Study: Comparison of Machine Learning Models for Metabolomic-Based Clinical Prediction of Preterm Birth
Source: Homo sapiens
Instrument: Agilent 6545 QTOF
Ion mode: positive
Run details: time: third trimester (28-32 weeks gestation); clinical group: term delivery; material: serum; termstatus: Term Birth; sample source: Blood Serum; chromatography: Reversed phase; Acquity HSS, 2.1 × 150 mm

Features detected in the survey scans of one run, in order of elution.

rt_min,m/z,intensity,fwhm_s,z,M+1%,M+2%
5.81,537.323,3.1e3,8,1,22,-
5.81,265.104,1.3e3,3,-,-,-
5.81,309.129,8.2e2,3,-,-,-
5.82,274.141,2.0e3,7,-,-,-
5.82,241.141,1.9e3,5,-,-,-
5.82,200.128,1.8e3,2,-,-,-
5.82,314.232,1.2e3,2,-,-,-
5.82,203.104,7.6e2,3,-,-,-
5.82,327.176,7.5e2,5,-,-,-
5.82,206.115,5.2e2,7,-,-,-
5.83,251.088,3.3e3,9,1,10,-
5.83,172.028,1.4e3,9,-,-,-
5.84,246.130,1.0e3,4,2,37,-
5.84,225.110,9.6e2,6,-,-,-
5.85,313.148,1.9e3,4,2,31,-
5.85,276.083,1.9e3,6,-,-,-
5.85,311.146,1.5e3,5,1,22,-
5.85,273.070,1.5e3,4,-,-,-
5.85,403.227,9.7e2,4,-,-,-
5.85,296.107,8.7e2,4,-,-,-
5.85,345.157,7.5e2,5,-,-,-
5.85,332.120,7.0e2,4,-,-,-
5.85,341.190,5.3e2,4,-,-,-
5.85,297.172,3.9e3,4,2,43,-
5.85,202.113,3.2e3,4,-,-,-
5.85,212.098,3.0e3,4,2,17,-
5.85,281.098,2.1e3,5,-,-,-
5.85,235.092,1.6e3,9,-,-,-
5.85,117.091,1.6e3,5,-,-,-
5.85,360.056,1.2e3,3,-,-,-
5.85,71.086,1.2e3,8,-,-,-
5.85,307.659,1.1e3,3,-,-,-
5.85,107.966,1.1e3,4,-,-,-
5.85,211.604,8.7e2,4,-,-,-
5.85,140.068,5.4e2,8,-,-,-
5.86,455.171,3.6e3,4,1,18,38
5.86,343.067,2.5e3,4,1,14,-
5.86,321.121,2.4e3,4,1,13,-
5.86,223.049,1.7e3,4,-,-,-
5.86,297.062,1.6e3,4,-,-,-
5.86,229.076,1.6e3,5,-,-,-
5.86,219.089,1.5e3,3,2,29,-
5.86,217.589,1.1e3,4,-,-,-
5.86,263.057,8.6e2,4,-,-,-
5.86,327.143,5.9e2,6,-,-,-
5.86,245.047,5.3e2,3,-,-,-
5.86,432.163,5.2e2,3,-,-,-
5.86,99.080,4.3e3,6,1,8,-
5.86,425.211,2.8e3,4,1,17,-
5.86,419.194,2.0e3,4,1,20,-
5.86,456.140,6.5e2,4,-,-,-
5.86,203.110,6.4e2,4,-,-,-
5.86,533.186,5.5e2,4,-,-,-
5.87,307.157,3.4e3,4,-,-,-
5.87,291.051,2.6e3,5,-,-,-
5.87,202.614,8.5e2,5,-,-,-
5.87,273.109,6.8e2,5,-,-,-
5.87,331.616,6.2e2,4,-,-,-
5.87,220.086,5.3e2,7,-,-,-
5.87,161.065,1.2e3,9,-,-,-
5.87,324.136,1.1e3,5,2,29,-
5.87,203.066,1.0e3,3,-,-,-
5.87,217.084,5.7e2,8,-,-,-
5.87,296.155,5.4e2,5,-,-,-
5.88,329.193,2.6e3,6,-,-,-
5.88,237.109,2.1e3,10,-,-,-
5.89,375.234,2.5e3,9,-,-,-
5.89,581.349,2.0e3,7,1,25,-
5.89,253.104,8.4e2,8,-,-,-
5.89,283.151,2.0e3,4,1,17,-
5.89,156.068,9.7e2,8,-,-,-
5.89,196.131,9.6e2,3,-,-,-
5.89,290.045,5.9e2,9,-,-,-
5.90,241.104,3.4e3,4,1,13,-
5.90,274.658,1.8e3,3,2,29,-
5.90,357.158,5.3e2,3,-,-,-
5.91,136.056,1.2e3,9,-,-,-
5.91,149.012,1.0e3,9,-,-,-
5.91,404.195,8.6e2,3,-,-,-
5.91,125.096,7.1e2,4,-,-,-
5.91,179.599,1.8e3,3,2,23,-
5.91,129.091,1.0e3,3,-,-,-
5.91,295.172,6.0e2,3,-,-,-
5.91,179.083,5.6e2,3,-,-,-
5.93,156.138,1.2e3,4,-,-,-
5.93,301.117,5.6e2,3,-,-,-
5.93,355.126,1.9e3,3,-,-,-
5.93,105.051,8.4e2,5,-,-,-
5.93,363.272,6.6e2,3,-,-,-
5.94,161.097,7.4e2,3,-,-,-
5.94,179.104,1.2e3,4,-,-,-
5.95,279.156,2.8e3,7,-,-,-
5.95,229.141,1.5e3,4,-,-,-
5.96,273.167,1.4e3,4,-,-,-
5.96,374.214,1.5e3,5,-,-,-
5.96,152.016,1.2e3,4,-,-,-
5.96,149.059,1.1e3,3,-,-,-
5.96,464.190,6.3e2,4,-,-,-
5.97,419.261,3.8e3,9,1,17,-
5.97,223.130,3.3e3,4,-,-,-
5.97,293.135,1.9e3,5,1,18,-
5.97,625.375,1.4e3,7,1,24,-
5.98,195.099,1.5e3,4,-,-,-
5.99,139.112,1.2e3,3,-,-,-
5.99,209.078,1.2e3,4,-,-,-
5.99,333.144,2.8e3,3,1,15,-
5.99,287.182,1.7e3,5,-,-,-
5.99,157.122,5.4e2,3,-,-,-
5.99,231.060,5.2e2,5,-,-,-
6.01,144.138,2.0e3,3,-,-,-
6.01,224.127,6.9e2,6,-,-,-
6.01,240.099,5.7e2,3,-,-,-
6.02,346.195,5.2e2,9,-,-,-
6.04,219.098,8.9e2,8,-,-,-
6.04,257.136,8.4e2,8,-,-,-
6.04,669.401,7.5e2,7,-,-,-
6.04,295.151,2.2e3,5,-,-,-
6.04,464.290,8.2e2,9,-,-,-
6.05,149.024,1.8e3,3,-,-,-
6.05,280.018,1.2e3,4,-,-,-
6.05,239.029,6.4e2,3,-,-,-
6.06,271.151,2.3e3,7,-,-,-
6.06,181.122,8.9e2,4,-,-,-
6.07,295.189,6.0e2,4,-,-,-
6.08,368.209,6.9e2,7,-,-,-
6.08,177.148,1.2e3,4,-,-,-
6.08,223.093,1.1e3,7,-,-,-
6.09,247.153,2.1e3,5,1,18,-
6.09,309.130,1.7e3,5,-,-,-
6.09,261.107,1.6e3,4,-,-,-
6.09,101.096,5.7e2,4,-,-,-
6.09,128.565,5.4e2,5,-,-,-
6.09,313.161,5.2e2,10,-,-,-
6.10,291.118,3.0e3,4,1,15,-
6.10,285.101,1.2e3,3,-,-,-
6.10,163.568,2.1e3,4,2,20,-
6.10,125.095,5.5e2,4,-,-,-
6.11,143.054,9.6e2,3,-,-,-
6.11,317.193,6.6e2,4,-,-,-
6.12,251.125,2.8e3,6,1,13,-
6.12,236.126,1.3e3,4,-,-,-
6.12,253.105,8.4e2,4,-,-,-
6.12,142.122,7.2e2,6,-,-,-
6.12,239.162,2.1e3,4,-,-,-
6.13,319.114,1.0e3,4,-,-,-
6.13,283.151,3.8e3,5,1,16,-
6.14,271.149,2.6e3,5,1,15,-
6.14,507.313,4.0e3,9,1,20,-
6.14,255.120,1.5e3,4,-,-,-
6.15,253.140,3.7e3,7,1,10,-
6.15,178.086,2.2e3,3,1,13,-
6.15,277.104,7.2e2,5,-,-,-
6.15,390.221,5.5e2,8,-,-,-
6.15,247.092,5.2e2,4,-,-,-
6.16,141.554,6.2e2,3,-,-,-
6.16,296.148,6.0e2,6,-,-,-
6.16,185.117,5.2e2,5,-,-,-
6.17,225.110,1.3e3,4,-,-,-
6.17,202.099,1.3e3,4,-,-,-
6.17,182.118,6.0e2,4,-,-,-
6.17,164.107,5.2e2,3,-,-,-
6.18,339.177,5.8e2,7,-,-,-
6.18,285.096,1.8e3,3,-,-,-
6.19,125.095,9.4e2,4,-,-,-
6.20,551.339,3.7e3,8,1,22,-
6.20,211.094,1.6e3,4,-,-,-
6.20,233.075,8.4e2,4,-,-,-
6.20,134.547,7.3e2,4,-,-,-
6.20,303.119,1.6e3,4,1,18,-
6.20,347.159,8.2e2,4,-,-,-
6.22,277.141,2.3e3,32,1,16,-
6.22,209.114,2.1e3,4,-,-,-
6.22,211.133,7.8e2,5,-,-,-
6.23,238.109,6.6e2,5,-,-,-
6.24,209.078,1.1e3,4,-,-,-
6.24,361.218,5.5e2,3,-,-,-
6.24,357.187,3.1e3,3,1,12,-
6.24,325.161,8.5e2,7,-,-,-
6.24,596.368,6.3e2,10,-,-,-
6.24,234.117,5.6e2,6,-,-,-
6.25,236.128,2.0e3,4,-,-,-
6.25,302.232,6.3e2,4,-,-,-
6.26,595.365,2.8e3,8,-,-,-
6.26,241.141,1.5e3,4,-,-,-
6.26,239.162,2.8e3,4,1,14,-
6.26,180.048,8.5e2,4,-,-,-
6.27,231.099,1.4e3,7,-,-,-
6.27,141.091,5.2e2,6,-,-,-
6.28,237.109,2.4e3,6,-,-,-
6.28,305.135,1.1e3,5,-,-,-
6.28,341.193,7.2e2,3,-,-,-
6.29,197.078,2.2e3,4,-,-,-
6.29,183.149,1.1e3,3,-,-,-
6.29,225.146,1.0e3,4,-,-,-
6.30,264.157,1.1e3,4,-,-,-
6.30,355.172,5.3e2,5,-,-,-
6.31,275.125,6.4e2,6,-,-,-
6.31,249.109,2.2e3,4,1,14,-
6.31,291.120,1.0e3,4,-,-,-
6.31,123.043,6.6e2,4,-,-,-
6.32,223.093,1.6e3,6,-,-,-
6.32,289.102,1.3e3,4,-,-,-
6.32,181.085,6.2e2,4,-,-,-
6.32,163.075,5.3e2,4,-,-,-
6.33,105.033,1.6e3,3,-,-,-
6.33,243.157,1.2e3,4,-,-,-
6.33,95.049,8.1e2,3,-,-,-
6.33,255.120,1.9e3,4,-,-,-
6.33,639.391,1.9e3,9,1,30,-
6.33,227.127,1.4e3,6,-,-,-
6.34,242.175,7.5e2,4,-,-,-
6.34,302.032,7.0e2,4,-,-,-
6.35,261.110,2.7e3,7,1,13,-
6.35,353.203,8.7e2,8,-,-,-
6.35,323.145,8.3e2,13,-,-,-
6.35,326.982,6.0e2,3,-,-,-
6.35,565.318,5.4e2,10,-,-,-
6.35,235.130,3.3e3,7,-,-,-
6.36,363.216,9.6e2,4,1,28,-
6.36,117.069,6.4e2,3,-,-,-
6.39,299.146,1.6e3,4,1,15,-
6.39,279.156,3.1e3,12,1,15,-
6.39,209.114,2.3e3,5,-,-,-
6.39,222.146,1.8e3,8,1,16,-
6.39,265.141,1.7e3,6,-,-,-
6.39,683.417,1.1e3,7,1,36,-
6.39,252.156,1.1e3,4,-,-,-
6.40,235.094,3.2e3,4,1,10,-
6.40,237.072,6.6e2,4,-,-,-
6.40,225.110,6.4e2,6,-,-,-
6.41,157.077,1.1e3,3,-,-,-
6.41,197.115,8.7e2,4,-,-,-
6.42,357.187,4.3e3,3,1,13,-
6.42,375.216,1.0e3,9,-,-,-
6.42,242.115,6.3e2,4,-,-,-
6.43,252.123,2.9e3,3,-,-,-
6.43,255.193,1.8e3,3,1,15,-
6.43,727.442,5.5e2,7,-,-,-
6.44,122.096,3.9e3,4,-,-,-
6.44,337.162,3.3e3,3,1,13,-
6.44,121.089,8.7e2,3,-,-,-
6.44,351.177,6.9e2,8,-,-,-
6.45,105.033,8.2e2,3,-,-,-
6.46,397.229,8.8e2,8,-,-,-
6.46,243.157,2.2e3,5,1,11,-
6.46,123.044,8.9e2,3,-,-,-
6.46,95.049,5.6e2,4,-,-,-
6.47,195.099,2.5e3,4,-,-,-
6.47,297.167,7.0e2,18,-,-,-
6.47,329.156,1.0e3,8,-,-,-
6.47,245.131,8.9e2,4,-,-,-
6.49,279.120,1.1e3,11,-,-,-
6.49,241.177,7.9e2,4,-,-,-
6.50,246.243,2.2e3,3,1,18,-
6.50,419.242,9.2e2,7,-,-,-
6.51,433.275,1.4e3,10,1,22,-
6.51,241.104,9.2e2,4,-,-,-
6.51,107.085,8.6e2,15,-,-,-
6.52,214.143,8.4e2,4,-,-,-
6.52,238.178,2.5e3,3,-,-,-
6.52,339.177,9.0e2,9,-,-,-
6.53,441.256,6.0e2,10,-,-,-
6.54,302.032,2.0e3,3,-,-,-
6.54,304.029,1.2e3,3,-,-,-
6.54,219.174,1.0e3,4,-,-,-
6.56,477.302,2.1e3,9,1,21,-
6.56,323.181,7.4e2,5,-,-,-
6.56,192.107,6.0e2,15,-,-,-
6.56,432.256,2.0e3,5,-,-,-
6.57,297.130,2.4e3,4,1,14,-
6.57,193.120,2.2e3,7,-,-,-
6.57,291.120,9.4e2,4,-,-,-
6.58,294.167,7.2e2,4,-,-,-
6.59,227.104,1.6e3,3,-,-,-
6.59,219.099,1.1e3,4,-,-,-
6.59,241.141,5.8e2,7,-,-,-
6.59,463.269,5.3e2,7,-,-,-
6.59,122.096,3.5e3,5,-,-,-
6.59,347.159,5.7e2,3,-,-,-
6.60,253.141,3.3e3,6,1,12,-
6.60,521.328,2.8e3,9,1,22,-
6.60,329.192,5.8e2,12,-,-,-
6.60,236.162,5.2e2,5,-,-,-
6.60,263.125,3.3e3,6,-,-,-
6.60,160.112,5.9e2,3,-,-,-
6.61,144.138,2.0e3,3,-,-,-
6.61,311.109,1.1e3,3,-,-,-
6.61,206.118,7.9e2,4,-,-,-
6.61,211.133,7.2e2,6,-,-,-
6.62,261.169,1.8e3,3,-,-,-
6.62,208.133,6.0e2,4,-,-,-
6.62,178.122,5.9e2,6,-,-,-
6.62,243.158,2.4e3,4,-,-,-
6.62,387.234,2.1e3,6,1,18,-
6.62,299.117,5.6e2,3,-,-,-
6.63,285.165,2.3e3,4,-,-,-
6.63,305.134,1.4e3,5,-,-,-
6.63,287.182,9.4e2,8,-,-,-
6.64,331.208,1.2e3,7,-,-,-
6.64,170.575,1.2e3,4,-,-,-
6.64,566.358,7.3e2,8,-,-,-
6.64,214.144,1.1e3,4,-,-,-
6.65,263.161,3.4e3,4,1,14,-
6.65,565.354,2.6e3,10,-,-,-
6.65,156.138,9.9e2,3,-,-,-
6.66,285.130,4.0e3,3,1,10,-
6.66,369.142,5.8e2,5,-,-,-
6.66,256.190,5.3e2,3,-,-,-
6.66,231.099,5.2e2,6,-,-,-
6.67,227.126,1.3e3,4,-,-,-
6.68,401.168,3.0e3,3,1,15,-
6.68,289.096,8.7e2,3,-,-,-
6.68,131.001,6.3e2,5,-,-,-
6.68,142.562,1.7e3,3,-,-,-
6.69,109.101,2.3e3,4,-,-,-
6.69,311.145,1.4e3,5,-,-,-
6.69,205.083,9.3e2,17,-,-,-
6.69,90.008,6.5e2,26,-,-,-
6.70,609.381,2.7e3,9,1,27,-
6.70,331.151,6.2e2,5,-,-,-
6.70,299.145,6.1e2,5,-,-,-
6.70,123.081,2.3e3,19,-,-,-
6.70,653.407,2.2e3,9,-,-,-
6.70,321.130,5.9e2,5,-,-,-
6.71,183.101,3.4e3,14,1,10,-
6.71,170.154,9.3e2,4,-,-,-
6.72,654.410,6.5e2,8,-,-,-
6.72,119.086,5.3e2,3,-,-,-
6.73,271.115,2.0e3,5,-,-,-
6.73,375.234,1.4e3,5,-,-,-
6.73,360.211,1.2e3,9,-,-,-
6.74,81.520,2.4e3,88,-,-,-
6.75,697.433,1.2e3,9,1,34,-
6.76,113.963,3.7e3,91,-,-,-
6.76,208.133,1.7e3,4,-,-,-
6.76,253.177,6.8e2,4,-,-,-
6.76,238.146,5.4e2,7,-,-,-
6.77,301.161,5.5e2,6,-,-,-
6.77,148.562,5.3e2,4,-,-,-
6.77,297.130,1.7e3,4,-,-,-
6.78,261.109,3.6e3,3,1,12,-
6.78,382.224,1.6e3,8,2,43,-
6.78,177.089,9.0e2,4,-,-,-
6.79,237.146,3.9e3,5,-,-,-
6.79,226.974,1.5e3,3,-,-,-
6.79,155.107,5.9e2,7,-,-,-
6.80,193.120,1.5e3,5,-,-,-
6.80,356.218,8.5e2,3,-,-,-
6.80,334.237,3.8e3,3,1,21,-
6.80,251.125,2.0e3,7,-,-,-
6.80,419.260,8.1e2,7,-,-,-
6.80,741.458,6.4e2,10,-,-,-
6.80,112.059,5.8e2,3,-,-,-
6.81,404.237,1.5e3,8,2,46,-
6.81,131.541,5.7e2,5,-,-,-
6.82,267.120,1.9e3,8,1,16,-
6.82,213.112,7.7e2,6,-,-,-
6.83,210.146,3.3e3,3,1,10,-
6.83,231.099,1.5e3,3,-,-,-
6.83,426.250,1.4e3,9,-,-,-
6.83,217.081,8.2e2,3,-,-,-
6.83,212.128,5.5e2,3,-,-,-
6.83,188.164,1.4e3,4,-,-,-
6.84,126.549,6.9e2,2,-,-,-
6.84,234.111,6.4e2,4,-,-,-
6.84,448.765,5.3e2,11,-,-,-
6.86,235.094,5.5e2,7,-,-,-
6.86,448.264,1.1e3,8,-,-,-
6.86,463.286,6.0e2,6,-,-,-
6.87,219.174,1.4e3,4,-,-,-
6.89,315.177,3.3e3,3,1,12,-
6.89,389.213,6.2e2,8,-,-,-
6.89,347.159,5.5e2,3,-,-,-
6.90,369.141,1.8e3,4,1,26,-
6.90,264.158,1.3e3,4,-,-,-
6.91,259.054,9.7e2,3,-,-,-
6.91,470.277,9.2e2,8,2,53,-
6.91,492.290,6.5e2,10,2,51,-
6.91,177.127,5.7e2,6,-,-,-
6.91,301.198,2.7e3,6,1,17,-
6.91,323.146,9.4e2,9,-,-,-
6.92,219.097,7.7e2,5,-,-,-
6.92,180.138,6.0e2,5,-,-,-
6.92,203.128,4.3e3,4,1,9,-
6.92,230.175,3.9e3,6,1,13,-
6.92,142.056,1.4e3,4,-,-,-
6.92,238.148,1.3e3,6,-,-,-
6.92,157.122,1.3e3,4,-,-,-
6.92,257.047,1.3e3,4,-,-,-
6.92,274.049,1.1e3,4,-,-,-
6.92,447.271,8.3e2,4,-,-,-
6.92,287.080,8.2e2,5,-,-,-
6.92,130.046,7.8e2,4,-,-,-
6.92,471.193,6.5e2,3,-,-,-
6.92,223.130,6.4e2,7,-,-,-
6.92,465.176,5.4e2,2,-,-,-
6.92,251.104,5.2e2,5,-,-,-
6.93,222.101,3.7e3,3,2,25,-
6.93,271.151,1.9e3,5,-,-,-
6.93,259.085,1.4e3,4,-,-,-
